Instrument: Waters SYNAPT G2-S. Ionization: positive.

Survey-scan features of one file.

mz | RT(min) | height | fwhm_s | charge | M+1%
385.240 | 9.20 | 5.0e2 | 3 | - | -
337.246 | 9.24 | 5.1e2 | 6 | - | -
399.217 | 9.26 | 4.1e2 | 2 | - | -
383.223 | 9.34 | 4.2e2 | 7 | - | -
768.123 | 9.37 | 5.1e2 | 6 | - | -
1003.379 | 9.38 | 5.6e2 | 2 | - | -
428.037 | 9.39 | 5.1e2 | 5 | - | -
140.003 | 9.40 | 4.0e2 | 2 | - | -
399.217 | 9.46 | 3.7e2 | 3 | - | -
384.564 | 9.51 | 5.0e2 | 4 | - | -
124.025 | 9.54 | 3.3e2 | 4 | - | -
951.294 | 9.54 | 5.0e2 | 5 | - | -
399.218 | 9.55 | 5.5e2 | 2 | - | -
140.002 | 9.55 | 4.2e2 | 8 | - | -
476.150 | 9.56 | 5.6e2 | 6 | - | -
383.222 | 9.56 | 5.0e2 | 9 | - | -
171.150 | 9.58 | 3.0e2 | 2 | - | -
951.296 | 9.60 | 4.8e2 | 1 | - | -
194.116 | 9.64 | 2.8e2 | 1 | - | -
240.232 | 9.65 | 3.5e2 | 4 | - | -
128.954 | 9.66 | 3.1e2 | 4 | - | -
476.150 | 9.66 | 3.2e2 | 6 | - | -
768.118 | 9.66 | 5.5e2 | 4 | - | -
365.275 | 9.68 | 3.9e2 | 1 | - | -
194.118 | 9.68 | 2.8e2 | 1 | - | -
383.223 | 9.69 | 5.6e2 | 9 | - | -
769.125 | 9.70 | 3.0e2 | 1 | - | -
250.179 | 9.71 | 3.1e2 | 3 | - | -
128.954 | 9.72 | 2.4e2 | 3 | - | -
365.276 | 9.74 | 3.7e2 | 3 | - | -
385.238 | 9.77 | 4.9e2 | 9 | - | -
346.278 | 9.77 | 4.1e2 | 6 | - | -
140.002 | 9.78 | 4.1e2 | 14 | - | -
307.273 | 9.83 | 5.1e2 | 3 | - | -
170.129 | 9.84 | 2.5e2 | 2 | - | -
345.303 | 9.85 | 4.6e2 | 2 | - | -
384.253 | 9.86 | 2.7e2 | 4 | - | -
262.215 | 9.86 | 2.7e2 | 6 | - | -
187.146 | 9.87 | 2.9e2 | 3 | - | -
367.254 | 9.88 | 2.8e2 | 3 | - | -
327.235 | 9.88 | 2.5e2 | 4 | - | -
242.239 | 9.89 | 4.7e2 | 7 | - | -
128.954 | 9.90 | 2.4e2 | 2 | - | -
367.285 | 9.91 | 4.1e2 | 10 | - | -
136.062 | 9.91 | 2.5e2 | 2 | - | -
323.267 | 9.92 | 3.2e2 | 1 | - | -
769.122 | 9.92 | 2.8e2 | 1 | - | -
475.648 | 9.93 | 4.8e2 | 10 | - | -
124.025 | 9.93 | 3.6e2 | 16 | - | -
171.150 | 9.93 | 2.6e2 | 2 | - | -
183.114 | 9.94 | 3.0e2 | 5 | - | -
343.231 | 9.95 | 3.0e2 | 8 | - | -
194.118 | 10.01 | 4.0e2 | 6 | - | -
128.954 | 10.02 | 3.0e2 | 18 | - | -
1034.378 | 10.04 | 2.7e2 | 7 | - | -
329.250 | 10.05 | 2.7e2 | 6 | - | -
367.287 | 10.06 | 3.2e2 | 2 | - | -
301.076 | 10.08 | 2.9e2 | 3 | - | -
327.234 | 10.08 | 2.4e2 | 2 | - | -
111.092 | 10.09 | 5.2e2 | 2 | - | -
194.118 | 10.10 | 4.4e2 | 5 | - | -
707.570 | 10.10 | 3.2e2 | 2 | - | -
187.144 | 10.10 | 3.0e2 | 4 | - | -
272.259 | 10.11 | 4.5e2 | 2 | - | -
301.075 | 10.12 | 2.8e2 | 1 | - | -
242.239 | 10.12 | 2.5e2 | 3 | - | -
171.150 | 10.12 | 2.7e2 | 14 | - | -
136.062 | 10.14 | 3.0e2 | 10 | - | -
345.302 | 10.14 | 2.9e2 | 3 | - | -
518.198 | 10.14 | 3.4e2 | 9 | - | -
226.217 | 10.14 | 3.2e2 | 8 | - | -
242.238 | 10.18 | 2.7e2 | 7 | - | -
271.275 | 10.18 | 2.5e2 | 5 | - | -
124.088 | 10.18 | 2.3e2 | 4 | - | -
367.280 | 10.18 | 3.3e2 | 5 | - | -
170.130 | 10.18 | 3.2e2 | 9 | - | -
343.231 | 10.21 | 3.6e2 | 6 | - | -
1034.377 | 10.21 | 4.2e2 | 6 | - | -
279.232 | 10.21 | 2.7e2 | 3 | - | -
284.330 | 10.21 | 2.7e2 | 6 | - | -
605.552 | 10.23 | 3.2e2 | 9 | - | -
329.252 | 10.24 | 3.2e2 | 5 | - | -
1035.384 | 10.24 | 3.5e2 | 3 | - | -
1034.387 | 10.24 | 3.0e2 | 1 | - | -
769.124 | 10.25 | 2.4e2 | 11 | - | -
367.283 | 10.25 | 5.1e2 | 2 | - | -
161.060 | 10.25 | 3.9e2 | 1 | - | -
1006.361 | 10.26 | 4.4e2 | 1 | - | -
345.273 | 10.26 | 4.1e2 | 4 | - | -
150.114 | 10.26 | 3.7e2 | 2 | - | -
307.274 | 10.26 | 3.1e2 | 2 | - | -
708.570 | 10.26 | 2.5e2 | 7 | - | -
510.686 | 10.26 | 2.4e2 | 2 | - | -
503.680 | 10.26 | 2.4e2 | 1 | - | -
367.288 | 10.26 | 4.3e2 | 3 | - | -
978.321 | 10.26 | 4.3e2 | 5 | - | -
301.076 | 10.27 | 2.6e2 | 5 | - | -
769.126 | 10.27 | 2.4e2 | 1 | - | -
707.567 | 10.28 | 5.3e2 | 5 | - | -
383.223 | 10.30 | 2.6e2 | 15 | - | -
605.555 | 10.30 | 2.4e2 | 3 | - | -
475.649 | 10.30 | 2.6e2 | 3 | - | -
292.228 | 10.31 | 2.6e2 | 4 | - | -
183.114 | 10.35 | 2.3e2 | 5 | - | -
161.060 | 10.35 | 2.6e2 | 4 | - | -
279.235 | 10.35 | 4.7e2 | 1 | - | -
510.691 | 10.35 | 2.4e2 | 1 | - | -
329.251 | 10.36 | 4.8e2 | 5 | - | -
605.550 | 10.36 | 4.6e2 | 6 | - | -
286.293 | 10.36 | 2.5e2 | 4 | - | -
1034.368 | 10.37 | 4.0e2 | 2 | - | -
385.065 | 10.37 | 3.8e2 | 2 | - | -
517.696 | 10.38 | 5.5e2 | 9 | - | -
256.965 | 10.38 | 2.6e2 | 8 | - | -
428.034 | 10.38 | 5.0e2 | 4 | - | -
124.087 | 10.40 | 2.8e2 | 5 | - | -
161.060 | 10.40 | 2.4e2 | 4 | - | -
194.118 | 10.41 | 4.3e2 | 5 | - | -
1034.372 | 10.44 | 2.4e2 | 3 | - | -
1034.389 | 10.44 | 3.5e2 | 8 | - | -
329.250 | 10.44 | 4.7e2 | 5 | - | -
284.332 | 10.45 | 3.4e2 | 9 | - | -
508.003 | 10.45 | 2.4e2 | 10 | - | -
978.316 | 10.46 | 3.6e2 | 7 | - | -
383.251 | 10.46 | 3.3e2 | 3 | - | -
343.231 | 10.47 | 4.3e2 | 2 | - | -
504.178 | 10.47 | 2.7e2 | 3 | - | -
327.234 | 10.47 | 3.7e2 | 2 | - | -
1004.319 | 10.48 | 2.9e2 | 3 | - | -
385.239 | 10.48 | 2.8e2 | 9 | - | -
503.172 | 10.48 | 3.3e2 | 3 | - | -
279.231 | 10.48 | 2.6e2 | 7 | - | -
187.143 | 10.48 | 3.5e2 | 5 | - | -
170.129 | 10.50 | 4.0e2 | 3 | - | -
605.546 | 10.50 | 3.9e2 | 6 | - | -
171.149 | 10.51 | 3.6e2 | 3 | - | -
268.263 | 10.52 | 2.7e2 | 2 | - | -
1020.366 | 10.52 | 2.3e2 | 1 | - | -
194.120 | 10.53 | 3.1e2 | 2 | - | -
1034.371 | 10.53 | 2.8e2 | 5 | - | -
978.327 | 10.53 | 2.5e2 | 1 | - | -
161.060 | 10.53 | 4.1e2 | 2 | - | -
279.233 | 10.53 | 3.6e2 | 5 | - | -
490.162 | 10.53 | 3.2e2 | 2 | - | -
1034.383 | 10.54 | 3.0e2 | 2 | - | -
769.123 | 10.55 | 3.1e2 | 3 | - | -
517.699 | 10.56 | 4.8e2 | 3 | - | -
124.025 | 10.56 | 4.3e2 | 2 | - | -
1005.339 | 10.57 | 3.0e2 | 6 | - | -
382.256 | 10.57 | 3.8e2 | 2 | - | -
1004.327 | 10.58 | 2.9e2 | 2 | - | -
194.119 | 10.58 | 4.2e2 | 2 | - | -
978.323 | 10.58 | 3.3e2 | 7 | - | -
518.197 | 10.58 | 4.4e2 | 1 | - | -
301.075 | 10.58 | 2.3e2 | 4 | - | -
279.231 | 10.59 | 3.2e2 | 4 | - | -
508.004 | 10.59 | 2.8e2 | 1 | - | -
329.251 | 10.59 | 3.9e2 | 9 | - | -
187.146 | 10.59 | 3.6e2 | 6 | - | -
321.241 | 10.59 | 3.1e2 | 4 | - | -
385.237 | 10.59 | 2.7e2 | 1 | - | -
327.235 | 10.60 | 3.0e2 | 2 | - | -
541.270 | 10.60 | 5.5e2 | 4 | - | -
319.226 | 10.60 | 2.7e2 | 3 | - | -
305.110 | 10.61 | 2.6e2 | 1 | - | -
373.308 | 10.61 | 2.9e2 | 9 | - | -
124.025 | 10.61 | 2.8e2 | 5 | - | -
599.266 | 10.61 | 2.5e2 | 3 | - | -
327.101 | 10.61 | 2.5e2 | 1 | - | -
284.332 | 10.61 | 3.5e2 | 3 | - | -
59.061 | 10.61 | 3.4e2 | 1 | - | -
302.288 | 10.61 | 2.3e2 | 5 | - | -
1004.331 | 10.62 | 4.5e2 | 3 | - | -
516.682 | 10.62 | 5.6e2 | 1 | - | -
254.248 | 10.62 | 2.9e2 | 7 | - | -
346.309 | 10.62 | 2.9e2 | 1 | - | -
508.006 | 10.62 | 2.8e2 | 4 | - | -
385.238 | 10.63 | 3.7e2 | 1 | - | -
768.132 | 10.63 | 4.8e2 | 3 | - | -
1006.359 | 10.63 | 4.3e2 | 2 | - | -
124.087 | 10.63 | 2.4e2 | 7 | - | -
383.223 | 10.63 | 2.4e2 | 7 | - | -
308.207 | 10.64 | 2.7e2 | 3 | - | -
1034.385 | 10.64 | 4.6e2 | 3 | - | -
329.253 | 10.64 | 3.6e2 | 3 | - | -
343.230 | 10.64 | 3.3e2 | 10 | - | -
415.212 | 10.64 | 2.5e2 | 3 | - | -
605.556 | 10.65 | 4.5e2 | 6 | - | -
1032.354 | 10.65 | 2.8e2 | 5 | - | -
272.258 | 10.67 | 2.6e2 | 3 | - | -
311.129 | 10.68 | 4.9e2 | 3 | - | -
382.253 | 10.68 | 2.9e2 | 5 | - | -
183.113 | 10.68 | 2.4e2 | 5 | - | -
285.289 | 10.69 | 3.0e2 | 3 | - | -
1052.331 | 10.69 | 2.5e2 | 7 | - | -
503.171 | 10.70 | 2.7e2 | 3 | - | -
1034.377 | 10.71 | 3.1e2 | 4 | - | -
82.998 | 10.73 | 3.1e2 | 3 | - | -
311.124 | 10.73 | 4.4e2 | 3 | - | -
517.702 | 10.73 | 3.5e2 | 3 | - | -
